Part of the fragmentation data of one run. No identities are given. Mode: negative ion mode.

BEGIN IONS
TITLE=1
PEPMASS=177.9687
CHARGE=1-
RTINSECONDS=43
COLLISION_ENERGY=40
59.014 100
90.924 4
91.921 1
91.932 3
92.929 1
108.924 1
133.979 1
151.953 3
177.969 2
END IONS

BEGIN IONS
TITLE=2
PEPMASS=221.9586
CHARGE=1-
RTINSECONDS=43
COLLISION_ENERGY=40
55.455 6
58.159 6
59.014 100
164.468 8
177.968 48
178.333 7
209.447 8
END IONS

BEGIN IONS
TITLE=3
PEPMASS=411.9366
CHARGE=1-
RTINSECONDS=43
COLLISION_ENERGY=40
59.014 100
106.130 8
191.986 13
234.976 15
235.974 58
302.276 12
302.308 12
END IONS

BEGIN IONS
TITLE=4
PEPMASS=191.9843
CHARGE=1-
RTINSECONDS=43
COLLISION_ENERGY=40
59.014 100
60.018 2
90.924 3
91.932 1
107.927 6
130.043 1
174.994 1
END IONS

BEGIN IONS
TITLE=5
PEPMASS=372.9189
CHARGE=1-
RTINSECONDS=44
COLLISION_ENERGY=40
59.014 100
194.959 12
212.243 14
236.973 24
238.973 13
312.296 12
END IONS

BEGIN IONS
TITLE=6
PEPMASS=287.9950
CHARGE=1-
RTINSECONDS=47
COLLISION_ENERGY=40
59.014 100
192.891 9
226.204 10
257.064 11
END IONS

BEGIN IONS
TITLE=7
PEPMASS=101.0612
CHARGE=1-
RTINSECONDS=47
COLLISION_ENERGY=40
96.060 2
101.061 100
END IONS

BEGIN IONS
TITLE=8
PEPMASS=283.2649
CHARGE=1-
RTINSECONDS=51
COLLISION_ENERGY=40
70.815 1
283.265 100
END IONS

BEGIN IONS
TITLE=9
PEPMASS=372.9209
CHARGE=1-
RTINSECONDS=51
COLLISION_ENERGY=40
59.014 100
88.932 13
236.975 21
259.723 15
302.302 26
END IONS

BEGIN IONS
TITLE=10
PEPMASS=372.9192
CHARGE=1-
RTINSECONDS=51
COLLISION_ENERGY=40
59.014 100
71.039 11
193.965 18
236.974 19
298.193 12
299.702 15
357.762 13
END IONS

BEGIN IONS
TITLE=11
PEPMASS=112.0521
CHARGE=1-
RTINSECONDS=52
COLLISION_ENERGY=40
52.137 2
63.788 2
78.712 2
95.233 2
96.027 2
112.052 100
END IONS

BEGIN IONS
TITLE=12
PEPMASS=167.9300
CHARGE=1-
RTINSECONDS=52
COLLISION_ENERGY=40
58.318 76
58.584 78
64.056 83
78.959 93
85.591 92
98.579 78
101.618 82
124.208 100
END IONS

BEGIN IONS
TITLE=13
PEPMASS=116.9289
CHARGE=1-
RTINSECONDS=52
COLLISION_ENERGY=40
99.926 35
100.926 1
116.929 100
END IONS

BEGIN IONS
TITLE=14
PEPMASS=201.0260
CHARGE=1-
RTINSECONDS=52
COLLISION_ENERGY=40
59.014 100
70.101 2
84.062 2
98.988 1
101.138 2
129.898 2
157.036 5
158.893 6
159.015 5
159.894 4
161.197 2
201.026 12
END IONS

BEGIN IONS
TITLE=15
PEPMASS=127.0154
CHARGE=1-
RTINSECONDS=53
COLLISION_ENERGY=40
119.831 100
END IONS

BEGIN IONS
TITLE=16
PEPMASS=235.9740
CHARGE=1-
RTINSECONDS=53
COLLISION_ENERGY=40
59.014 100
60.017 2
191.984 8
208.951 3
235.974 5
END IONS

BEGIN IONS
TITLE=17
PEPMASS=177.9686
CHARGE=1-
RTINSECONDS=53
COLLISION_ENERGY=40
59.014 100
90.924 5
91.921 1
91.932 2
92.929 1
131.963 1
151.953 3
177.968 2
END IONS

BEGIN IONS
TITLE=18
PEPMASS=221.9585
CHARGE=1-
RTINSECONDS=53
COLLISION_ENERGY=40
57.125 7
59.014 100
64.673 8
71.288 6
75.861 7
77.654 7
90.554 7
104.337 7
177.968 54
209.458 9
END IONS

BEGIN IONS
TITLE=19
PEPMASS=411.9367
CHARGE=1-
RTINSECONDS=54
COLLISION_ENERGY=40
59.014 100
234.976 22
235.974 65
294.176 10
302.307 13
END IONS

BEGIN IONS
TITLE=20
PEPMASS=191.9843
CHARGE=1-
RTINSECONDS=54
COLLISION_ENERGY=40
59.014 100
90.924 3
91.921 1
107.927 7
149.925 2
149.938 2
150.934 2
183.921 2
END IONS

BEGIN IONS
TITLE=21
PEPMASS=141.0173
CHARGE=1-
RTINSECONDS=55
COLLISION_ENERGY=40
59.014 100
72.093 8
73.079 9
92.395 9
END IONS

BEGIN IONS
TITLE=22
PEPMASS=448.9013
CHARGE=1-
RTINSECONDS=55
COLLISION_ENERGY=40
109.089 68
178.398 67
346.870 100
END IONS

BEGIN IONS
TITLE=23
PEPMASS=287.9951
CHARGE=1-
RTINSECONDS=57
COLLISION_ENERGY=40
59.014 100
172.959 12
218.769 12
285.797 13
END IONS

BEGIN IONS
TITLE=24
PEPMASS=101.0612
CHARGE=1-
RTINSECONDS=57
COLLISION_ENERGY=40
69.943 3
101.061 100
END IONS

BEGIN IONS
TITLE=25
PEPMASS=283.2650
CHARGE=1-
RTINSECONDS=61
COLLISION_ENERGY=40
70.816 1
283.265 100
END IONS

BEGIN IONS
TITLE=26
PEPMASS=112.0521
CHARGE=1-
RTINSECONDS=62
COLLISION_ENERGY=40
63.450 2
69.922 2
80.817 2
112.052 100
END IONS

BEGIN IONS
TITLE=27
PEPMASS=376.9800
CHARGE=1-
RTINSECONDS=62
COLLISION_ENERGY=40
58.063 51
74.486 54
90.209 68
105.308 63
201.027 83
272.969 100
291.396 64
END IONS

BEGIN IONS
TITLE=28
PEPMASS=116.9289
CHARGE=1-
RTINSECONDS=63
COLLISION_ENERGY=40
99.926 34
100.926 2
116.929 100
END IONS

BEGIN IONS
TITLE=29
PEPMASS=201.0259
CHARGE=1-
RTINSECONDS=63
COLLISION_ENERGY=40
56.960 2
59.014 100
63.091 2
99.926 4
157.036 5
158.894 5
159.014 2
159.895 5
201.026 13
END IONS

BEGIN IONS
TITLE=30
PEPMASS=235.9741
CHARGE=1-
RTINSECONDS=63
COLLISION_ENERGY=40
59.014 100
60.017 2
191.985 8
208.951 3
235.974 5
END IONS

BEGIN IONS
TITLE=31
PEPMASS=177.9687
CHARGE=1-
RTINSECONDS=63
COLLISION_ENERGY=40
59.014 100
90.924 4
91.921 2
91.932 3
151.952 1
177.969 1
END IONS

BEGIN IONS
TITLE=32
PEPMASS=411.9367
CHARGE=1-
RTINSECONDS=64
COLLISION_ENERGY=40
59.014 100
61.081 19
234.976 23
235.975 44
302.304 21
END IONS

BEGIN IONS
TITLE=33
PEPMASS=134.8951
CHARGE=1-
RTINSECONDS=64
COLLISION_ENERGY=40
50.020 2
92.930 4
99.926 3
101.038 3
134.895 100
END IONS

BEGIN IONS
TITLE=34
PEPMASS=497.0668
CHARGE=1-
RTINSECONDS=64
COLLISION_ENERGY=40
128.036 81
143.047 61
168.805 27
185.951 28
272.090 62
302.291 62
304.061 100
392.872 45
END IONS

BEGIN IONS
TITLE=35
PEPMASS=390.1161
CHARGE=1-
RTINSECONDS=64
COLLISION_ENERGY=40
74.875 40
102.057 61
128.036 100
145.062 54
182.229 46
302.282 59
312.710 49
390.118 52
END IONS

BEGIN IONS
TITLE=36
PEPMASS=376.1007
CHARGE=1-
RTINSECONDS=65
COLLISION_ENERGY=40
79.913 46
128.036 100
270.193 49
326.726 46
END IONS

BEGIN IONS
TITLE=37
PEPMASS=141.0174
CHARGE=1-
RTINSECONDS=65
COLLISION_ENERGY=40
59.014 100
99.926 45
115.921 61
END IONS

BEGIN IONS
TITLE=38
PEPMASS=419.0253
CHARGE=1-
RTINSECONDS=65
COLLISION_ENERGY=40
67.022 74
112.927 81
355.341 100
394.393 90
END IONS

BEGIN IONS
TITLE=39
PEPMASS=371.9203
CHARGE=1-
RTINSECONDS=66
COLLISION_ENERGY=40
59.014 100
79.023 31
111.009 63
175.868 35
262.295 38
295.932 37
301.762 37
END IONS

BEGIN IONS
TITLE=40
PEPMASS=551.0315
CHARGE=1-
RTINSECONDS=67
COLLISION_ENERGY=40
90.934 100
100.942 69
106.929 86
117.946 47
131.924 76
299.030 98
302.290 98
343.019 88
359.002 60
END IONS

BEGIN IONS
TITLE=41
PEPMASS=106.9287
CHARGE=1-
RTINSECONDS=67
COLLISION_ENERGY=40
89.926 100
90.924 9
106.928 5
END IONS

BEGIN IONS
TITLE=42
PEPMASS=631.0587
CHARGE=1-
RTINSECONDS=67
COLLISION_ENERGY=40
87.995 29
275.014 33
302.288 100
381.800 41
544.852 45
595.034 54
END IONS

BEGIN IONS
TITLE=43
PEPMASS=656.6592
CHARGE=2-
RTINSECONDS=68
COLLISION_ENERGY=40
91.270 71
154.311 81
202.567 92
247.415 92
489.475 100
END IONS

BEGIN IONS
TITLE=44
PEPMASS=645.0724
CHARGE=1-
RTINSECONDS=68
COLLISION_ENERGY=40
75.060 46
99.078 39
115.961 41
302.266 52
302.301 100
END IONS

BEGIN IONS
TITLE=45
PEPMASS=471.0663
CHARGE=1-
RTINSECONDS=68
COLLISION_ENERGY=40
55.740 40
57.882 40
59.137 38
74.586 46
74.839 37
109.461 39
147.237 42
263.452 48
302.290 100
END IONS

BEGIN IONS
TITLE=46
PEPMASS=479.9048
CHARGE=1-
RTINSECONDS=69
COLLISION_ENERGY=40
94.125 79
99.926 100
102.068 82
137.827 88
201.898 81
306.308 93
END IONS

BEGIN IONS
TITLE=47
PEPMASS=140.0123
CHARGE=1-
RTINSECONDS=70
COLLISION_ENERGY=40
59.014 3
78.959 100
140.012 2
END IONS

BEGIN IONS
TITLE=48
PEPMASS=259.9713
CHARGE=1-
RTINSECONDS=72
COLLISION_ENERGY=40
78.959 37
79.958 12
96.970 17
123.981 1
124.008 100
124.029 1
140.012 14
184.002 2
198.919 3
241.961 1
242.078 1
END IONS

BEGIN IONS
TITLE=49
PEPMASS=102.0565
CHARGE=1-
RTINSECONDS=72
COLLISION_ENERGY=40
84.046 3
102.056 100
END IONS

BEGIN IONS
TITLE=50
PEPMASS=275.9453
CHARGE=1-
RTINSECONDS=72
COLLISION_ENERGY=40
55.916 3
78.959 100
94.954 3
96.970 32
99.009 4
124.008 50
129.020 7
140.012 57
149.987 4
160.029 3
209.188 4
222.928 4
242.137 4
END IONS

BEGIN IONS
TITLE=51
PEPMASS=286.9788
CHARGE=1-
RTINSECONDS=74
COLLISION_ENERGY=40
78.959 2
79.958 13
123.986 2
124.008 100
124.036 1
132.031 1
END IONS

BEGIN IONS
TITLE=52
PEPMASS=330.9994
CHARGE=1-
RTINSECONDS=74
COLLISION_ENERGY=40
59.014 4
78.959 5
79.958 10
100.041 2
102.057 4
123.986 1
124.008 100
124.034 1
128.036 2
145.062 2
146.046 7
168.028 8
184.002 1
302.279 1
331.003 1
END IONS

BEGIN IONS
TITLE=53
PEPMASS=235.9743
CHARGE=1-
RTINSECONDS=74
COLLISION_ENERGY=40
59.014 62
71.014 2
78.959 1
79.958 10
89.025 2
123.986 2
124.008 100
124.034 1
154.012 8
168.029 1
191.985 5
208.951 2
235.975 3
END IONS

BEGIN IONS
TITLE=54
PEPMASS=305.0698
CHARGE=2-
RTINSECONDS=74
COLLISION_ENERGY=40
59.014 32
74.025 34
78.959 77
89.025 39
96.969 22
99.057 18
124.007 53
126.003 14
128.036 100
141.018 23
143.047 76
146.983 21
179.046 19
208.540 17
210.089 22
254.080 23
272.088 58
302.284 43
END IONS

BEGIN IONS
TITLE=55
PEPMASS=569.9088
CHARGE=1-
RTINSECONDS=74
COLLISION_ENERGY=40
58.894 2
62.888 2
64.063 2
78.959 5
79.958 8
92.928 3
94.925 3
124.008 100
145.062 3
168.029 4
172.970 3
183.964 3
271.005 11
286.977 8
349.303 3
END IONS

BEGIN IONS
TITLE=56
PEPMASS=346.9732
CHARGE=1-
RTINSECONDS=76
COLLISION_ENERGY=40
78.959 4
79.957 13
89.025 19
89.981 3
124.008 100
127.052 3
167.044 8
233.116 3
302.300 5
END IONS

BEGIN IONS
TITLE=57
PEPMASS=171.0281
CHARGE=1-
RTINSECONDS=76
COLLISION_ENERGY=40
59.014 1
89.025 100
END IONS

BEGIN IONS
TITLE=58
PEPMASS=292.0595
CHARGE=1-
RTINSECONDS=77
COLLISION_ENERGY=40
78.959 1
79.958 10
123.980 1
124.008 100
124.030 1
127.052 1
128.036 1
145.062 7
274.987 2
292.059 4
END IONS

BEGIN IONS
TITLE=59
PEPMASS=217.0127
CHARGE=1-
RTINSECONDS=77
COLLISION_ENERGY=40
59.014 1
89.025 100
END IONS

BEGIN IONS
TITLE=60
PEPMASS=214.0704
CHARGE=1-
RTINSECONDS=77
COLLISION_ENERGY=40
78.959 18
88.041 4
89.025 100
102.056 5
140.012 8
145.062 4
152.996 2
169.919 1
214.071 2
END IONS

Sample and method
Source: Mus musculus
MS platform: Thermo Q Exactive HF hybrid Orbitrap
Genotype: Shank3b knockout
Material: anterior cingulate cortex
Sample: chromatography: Reversed phase; Thermo Hypersil GOLD aQ (100 x 2.1mm,1.9um)
Title: Metabolic analysis of Anterior Cingulate Cortex in two Autism Spectrum Disorder mouse models
